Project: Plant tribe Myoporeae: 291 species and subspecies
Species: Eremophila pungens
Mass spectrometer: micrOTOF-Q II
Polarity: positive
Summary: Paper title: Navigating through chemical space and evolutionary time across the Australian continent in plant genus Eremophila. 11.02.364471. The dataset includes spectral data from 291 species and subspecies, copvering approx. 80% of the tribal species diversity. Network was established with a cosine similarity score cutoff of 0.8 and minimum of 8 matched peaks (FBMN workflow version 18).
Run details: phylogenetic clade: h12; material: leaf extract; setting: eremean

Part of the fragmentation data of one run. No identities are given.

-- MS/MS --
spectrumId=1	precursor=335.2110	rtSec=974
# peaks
119.0866 (100)
133.1012 (67)
131.0856 (66)
289.2152 (60)
97.1015 (39)
201.1662 (35)
145.1014 (35)
91.0596 (32)
257.2011 (27)
275.1989 (25)
290.2209 (22)
159.1188 (22)
147.1160 (21)
173.1330 (20)
95.0860 (19)
239.1846 (17)
105.0700 (17)
161.1329 (15)
81.0704 (15)
202.1672 (12)
139.1124 (11)
121.0991 (11)
120.0885 (11)
229.2067 (11)
134.1052 (11)
276.2052 (11)
132.0946 (10)
125.1281 (10)

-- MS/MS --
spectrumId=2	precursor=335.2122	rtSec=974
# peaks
119.0865 (100)
289.2182 (73)
131.0854 (71)
133.0997 (66)
145.0995 (43)
257.1918 (42)
159.1137 (37)
97.1004 (32)
275.1996 (32)
239.1784 (29)
201.1647 (28)
95.0849 (22)
69.0694 (20)
134.1079 (19)
157.1230 (17)
173.1305 (17)
139.1094 (15)
120.0873 (13)
91.0644 (12)
109.1026 (12)
290.2156 (12)
111.1175 (11)
147.1262 (11)
93.0693 (11)
161.1317 (10)
121.1039 (10)
240.1893 (10)
132.0865 (10)

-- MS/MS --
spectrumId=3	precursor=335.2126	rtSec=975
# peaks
119.0849 (100)
133.1026 (43)
131.0864 (35)
159.1197 (34)
97.1019 (29)
289.2182 (28)
275.2071 (25)
239.1817 (20)
257.1907 (20)
91.0549 (19)
105.0696 (19)
109.0999 (18)
147.1187 (18)
132.0894 (16)
161.1306 (15)
145.1024 (14)
201.1634 (13)
183.1166 (13)
111.1200 (13)
289.2660 (13)
229.1639 (13)
81.0708 (12)
258.2103 (12)
95.0860 (11)
255.2139 (10)
121.1002 (10)
173.1338 (10)
273.2210 (10)

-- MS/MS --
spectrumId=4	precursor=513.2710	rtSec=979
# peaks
177.0551 (100)
145.0289 (12)
178.0608 (11)
195.0690 (10)

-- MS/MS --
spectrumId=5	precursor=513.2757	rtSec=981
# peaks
177.0556 (100)
145.0252 (12)
195.0664 (11)
178.0598 (10)
275.2189 (4)

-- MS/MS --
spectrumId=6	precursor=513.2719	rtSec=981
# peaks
177.0564 (100)
178.0582 (14)
195.0647 (13)
145.0242 (8)
151.0391 (5)
304.2556 (5)
371.1391 (4)
328.2339 (4)

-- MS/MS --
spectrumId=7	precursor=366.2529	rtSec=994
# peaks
303.2350 (100)
133.1028 (54)
271.2042 (39)
119.0860 (37)
304.2398 (31)
97.0999 (29)
147.1164 (28)
243.1717 (19)
299.1950 (18)
95.0829 (18)
173.1335 (16)
157.1207 (16)
289.2223 (16)
81.0703 (15)
253.1923 (13)
272.2009 (13)
135.1180 (12)
161.1337 (12)
145.0997 (12)
215.1822 (12)
331.2341 (11)
131.0873 (11)
149.1319 (10)
179.1058 (10)
121.0999 (10)
125.0937 (10)
195.1293 (10)
185.1397 (9)

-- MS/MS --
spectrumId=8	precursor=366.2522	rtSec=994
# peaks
303.2318 (100)
119.0859 (45)
133.1010 (44)
289.2139 (31)
271.2070 (30)
97.0995 (29)
304.2359 (25)
147.1174 (23)
253.1940 (19)
299.2017 (18)
243.1761 (18)
125.0988 (17)
145.1002 (16)
153.1281 (16)
95.0860 (15)
159.1172 (13)
157.1269 (13)
215.1815 (13)
161.1320 (10)
173.1334 (10)
105.0692 (9)
139.1116 (9)
81.0678 (9)
187.1476 (9)
69.0714 (8)
272.2085 (8)
109.1005 (8)
331.2141 (7)

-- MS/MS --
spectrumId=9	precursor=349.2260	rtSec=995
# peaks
133.1014 (100)
147.1175 (72)
119.0859 (69)
303.2332 (68)
271.2066 (56)
97.1022 (49)
95.0867 (35)
159.1179 (34)
145.1014 (33)
215.1812 (28)
105.0710 (28)
289.2125 (28)
131.0864 (27)
81.0706 (25)
253.1944 (24)
173.1351 (24)
109.1014 (21)
243.2092 (21)
161.1301 (20)
243.1744 (19)
121.1024 (18)
304.2328 (17)
135.1178 (17)
153.1267 (16)
189.1268 (14)
125.0962 (14)
91.0549 (13)
272.2138 (13)

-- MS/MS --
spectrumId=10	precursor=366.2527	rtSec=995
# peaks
303.2335 (100)
271.2067 (40)
133.1029 (39)
119.0864 (27)
97.1007 (21)
304.2362 (18)
147.1190 (18)
289.2210 (15)
153.1275 (14)
215.1806 (14)
145.1012 (13)
173.1296 (13)
243.2045 (12)
243.1760 (12)
253.1947 (12)
157.1217 (12)
229.1573 (11)
81.0702 (11)
159.1176 (10)
95.0852 (10)
125.0962 (9)
272.2152 (9)
131.0832 (9)
105.0715 (8)
299.1953 (8)
175.1468 (7)
135.1175 (6)
161.1310 (6)

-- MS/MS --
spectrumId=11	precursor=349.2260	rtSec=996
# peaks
133.1023 (100)
119.0864 (81)
303.2328 (76)
147.1176 (71)
97.1020 (68)
271.2074 (61)
145.1010 (43)
95.0861 (36)
159.1183 (34)
215.1798 (32)
105.0713 (31)
91.0548 (25)
173.1333 (25)
243.1806 (24)
131.0865 (23)
81.0700 (23)
253.1973 (22)
161.1316 (22)
125.0971 (21)
289.2194 (21)
175.1446 (20)
157.1186 (17)
135.1193 (17)
109.1036 (16)
272.2079 (16)
107.0856 (15)
304.2299 (15)
121.1004 (15)

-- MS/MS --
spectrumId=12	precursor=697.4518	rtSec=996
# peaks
331.2270 (100)
349.2371 (79)
303.2329 (54)
332.2330 (21)
350.2426 (18)
304.2365 (11)
271.2056 (7)

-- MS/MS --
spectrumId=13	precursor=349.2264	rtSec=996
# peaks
133.1027 (100)
303.2308 (96)
119.0864 (89)
147.1176 (80)
97.1014 (71)
271.2059 (56)
215.1770 (38)
145.1005 (38)
105.0697 (37)
159.1180 (34)
95.0855 (31)
173.1313 (31)
131.0868 (28)
243.1781 (28)
253.1962 (27)
243.2084 (26)
91.0541 (26)
289.2192 (25)
109.1016 (22)
81.0688 (22)
125.0974 (22)
304.2380 (21)
107.0861 (20)
161.1325 (17)
157.1196 (17)
135.1172 (16)
121.1017 (16)
129.0924 (16)

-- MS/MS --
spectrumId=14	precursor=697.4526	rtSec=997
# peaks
331.2277 (100)
349.2386 (84)
303.2325 (57)
332.2318 (26)
350.2415 (18)
304.2339 (11)
271.2071 (6)

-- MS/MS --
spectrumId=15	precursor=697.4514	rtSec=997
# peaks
331.2273 (100)
349.2379 (81)
303.2323 (55)
332.2305 (22)
350.2406 (16)
304.2353 (11)
271.2051 (5)

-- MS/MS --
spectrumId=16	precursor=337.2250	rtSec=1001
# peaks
121.1010 (100)
135.1205 (23)
163.1414 (16)
291.2502 (14)
107.0848 (11)
136.1234 (10)
259.2040 (9)
95.0840 (9)
277.2110 (9)
231.2061 (8)
149.1324 (8)
159.1380 (8)
97.1035 (7)
209.1506 (7)
241.2959 (7)
201.1653 (6)
277.2473 (6)
67.0621 (6)
145.0995 (6)
241.1963 (6)
81.0683 (5)
95.1241 (5)
260.2094 (5)
143.0831 (5)
155.1049 (5)
196.1500 (5)

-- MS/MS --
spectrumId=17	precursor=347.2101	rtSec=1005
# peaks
133.1021 (100)
173.1323 (64)
219.1389 (59)
147.1170 (43)
145.1020 (42)
105.0704 (41)
119.0870 (38)
131.0871 (34)
175.1479 (28)
95.0863 (26)
159.1190 (25)
97.0999 (25)
241.1926 (22)
287.2030 (20)
187.1507 (20)
109.1023 (19)
213.1635 (17)
177.0929 (16)
303.2321 (14)
123.1162 (13)
107.0871 (13)
171.1144 (13)
301.2192 (12)
269.1882 (12)
134.1025 (12)
91.0513 (11)
93.0691 (11)
271.2040 (11)

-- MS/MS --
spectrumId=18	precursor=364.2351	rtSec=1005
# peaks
175.1499 (100)
219.1390 (94)
287.1998 (79)
133.1023 (71)
173.1320 (58)
303.2317 (38)
301.2192 (37)
315.1959 (27)
147.1180 (25)
241.2003 (24)
131.0828 (22)
220.1425 (21)
269.1885 (21)
95.0857 (20)
119.0857 (17)
213.1701 (16)
187.1503 (15)
159.1177 (14)
145.1002 (14)
289.2090 (12)
177.0913 (12)
105.0697 (11)
288.2002 (10)
191.1053 (10)
134.1046 (10)
163.0748 (9)
107.0841 (9)
243.2083 (9)

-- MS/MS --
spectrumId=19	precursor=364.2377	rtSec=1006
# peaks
219.1386 (100)
287.2008 (93)
175.1462 (92)
133.1017 (61)
173.1327 (58)
301.2172 (53)
315.1915 (37)
303.2305 (34)
213.1619 (32)
145.1029 (31)
131.0866 (30)
241.1949 (29)
220.1397 (26)
95.0864 (25)
119.0876 (24)
147.1175 (21)
105.0688 (21)
107.0857 (20)
159.1164 (20)
109.1017 (18)
201.1248 (16)
163.0751 (15)
187.1488 (15)
269.1867 (15)
271.2069 (14)
302.2175 (14)
137.0947 (13)
121.1043 (13)

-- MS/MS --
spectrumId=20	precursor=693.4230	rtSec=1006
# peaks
315.1965 (100)
347.2234 (79)
329.2135 (43)
333.2097 (23)
316.1978 (22)
348.2267 (16)
301.2196 (14)
219.1403 (13)
303.2347 (12)
175.1463 (11)
287.1996 (9)
330.2164 (8)
331.2265 (8)
349.2328 (8)
334.2122 (5)

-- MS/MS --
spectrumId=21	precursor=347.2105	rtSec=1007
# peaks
133.1015 (100)
173.1330 (70)
219.1362 (59)
175.1489 (56)
119.0864 (40)
287.2006 (40)
145.1015 (35)
131.0861 (29)
213.1644 (29)
159.1171 (25)
95.0869 (25)
241.1947 (25)
147.1185 (23)
105.0702 (22)
187.1499 (21)
301.2160 (21)
109.1010 (14)
107.0866 (14)
81.0688 (13)
269.1914 (13)
185.1316 (11)
117.0698 (11)
251.1815 (11)
177.0917 (11)
288.2063 (10)
191.1087 (10)
123.0804 (9)
174.1389 (9)

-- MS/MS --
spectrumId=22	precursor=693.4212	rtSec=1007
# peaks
315.1959 (100)
347.2227 (74)
329.2119 (45)
333.2054 (25)
316.1985 (19)
348.2238 (15)
301.2148 (12)
330.2141 (9)
219.1386 (9)
175.1515 (7)
334.2132 (7)
331.2263 (7)
287.2029 (6)
349.2327 (6)

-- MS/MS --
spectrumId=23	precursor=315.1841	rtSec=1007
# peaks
131.0848 (100)
173.1332 (74)
145.1011 (54)
133.1008 (46)
187.1471 (46)
105.0704 (42)
119.0858 (36)
95.0847 (30)
107.0860 (22)
117.0725 (20)
93.0709 (15)
91.0557 (15)
174.1374 (13)
159.1162 (12)
146.1032 (12)
81.0707 (12)
185.1322 (11)
171.1182 (11)
213.1656 (10)
147.1175 (10)
199.1555 (9)
132.0873 (8)
123.0764 (8)
287.1971 (7)
163.0761 (7)
157.1029 (7)
109.1012 (7)
123.1142 (7)

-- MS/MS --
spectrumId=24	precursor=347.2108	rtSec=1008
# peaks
173.1327 (100)
133.1020 (95)
219.1383 (88)
175.1497 (67)
287.2018 (61)
131.0866 (57)
119.0859 (53)
147.1171 (52)
145.1033 (43)
95.0859 (34)
159.1179 (32)
213.1643 (31)
241.1939 (31)
301.2159 (26)
105.0709 (25)
109.1005 (25)
187.1494 (22)
107.0861 (20)
288.2082 (18)
177.0925 (18)
174.1346 (17)
269.1942 (16)
163.0777 (15)
123.0809 (14)
220.1429 (13)
117.0726 (13)
185.1335 (12)
171.1181 (12)

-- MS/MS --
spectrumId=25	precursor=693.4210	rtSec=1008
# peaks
315.1964 (100)
347.2227 (74)
329.2115 (42)
333.2065 (25)
316.1998 (24)
348.2262 (17)
301.2163 (11)
175.1488 (10)
330.2132 (10)
219.1390 (7)
287.2066 (6)
334.2095 (6)
349.2344 (6)

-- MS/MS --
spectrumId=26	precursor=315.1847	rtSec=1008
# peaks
131.0848 (100)
173.1322 (80)
133.1012 (44)
117.0706 (40)
145.1027 (39)
119.0863 (32)
105.0696 (32)
81.0695 (30)
95.0876 (24)
147.1181 (23)
187.1523 (23)
91.0552 (20)
107.0872 (19)
159.1169 (18)
185.1357 (13)
213.1243 (11)
157.1015 (11)
171.1176 (11)
174.1396 (11)
109.0997 (10)
143.0825 (10)
132.0868 (10)
219.1414 (9)
93.0705 (9)
69.0717 (8)
201.1287 (7)
67.0534 (7)
177.0932 (7)

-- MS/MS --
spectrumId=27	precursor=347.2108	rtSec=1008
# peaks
133.1018 (100)
173.1331 (81)
175.1483 (65)
219.1386 (63)
119.0862 (50)
287.2014 (45)
131.0873 (41)
95.0862 (37)
145.1017 (35)
105.0700 (33)
241.1941 (28)
147.1168 (28)
187.1474 (25)
213.1620 (25)
107.0862 (24)
159.1167 (20)
177.0901 (19)
117.0712 (18)
301.2167 (18)
269.1906 (16)
109.1022 (16)
185.1330 (15)
174.1343 (15)
163.0758 (14)
201.1274 (13)
93.0706 (11)
191.1081 (11)
220.1436 (11)

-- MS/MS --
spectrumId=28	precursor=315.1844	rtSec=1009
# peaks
131.0864 (100)
173.1333 (93)
133.1011 (56)
145.1027 (51)
187.1473 (45)
117.0692 (43)
107.0861 (41)
119.0849 (39)
105.0727 (32)
95.0851 (31)
159.1159 (25)
93.0702 (24)
147.1148 (22)
109.0991 (22)
81.0684 (18)
185.1306 (17)
174.1379 (16)
149.0598 (16)
219.1365 (15)
157.1035 (13)
91.0559 (12)
146.1162 (11)
175.1490 (10)
132.0914 (10)
187.1967 (10)
197.1358 (10)
135.1196 (9)
143.0830 (9)

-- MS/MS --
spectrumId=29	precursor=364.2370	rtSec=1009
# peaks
219.1376 (100)
287.2010 (87)
175.1492 (78)
133.1012 (50)
301.2186 (50)
173.1327 (45)
119.0856 (33)
315.1926 (31)
241.1941 (30)
213.1656 (29)
95.0854 (24)
145.1006 (23)
131.0847 (19)
187.1464 (19)
147.1163 (18)
159.1180 (16)
269.1905 (15)
288.2022 (15)
302.2214 (15)
220.1439 (13)
105.0708 (13)
176.1517 (11)
107.0867 (10)
174.1380 (10)
141.0912 (10)
134.1028 (10)
177.0950 (9)
163.0768 (9)

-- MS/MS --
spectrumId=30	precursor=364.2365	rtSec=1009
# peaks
287.1993 (100)
219.1394 (98)
175.1493 (94)
133.1007 (56)
173.1330 (52)
301.2155 (49)
315.1952 (33)
241.1983 (33)
213.1655 (31)
95.0865 (27)
269.1882 (26)
145.1012 (25)
119.0870 (22)
131.0842 (21)
105.0715 (19)
159.1195 (18)
288.2005 (18)
176.1506 (17)
187.1485 (16)
220.1453 (15)
147.1165 (15)
302.2214 (14)
109.0998 (14)
177.0913 (14)
163.0753 (13)
107.0855 (11)
174.1328 (10)
251.1748 (10)
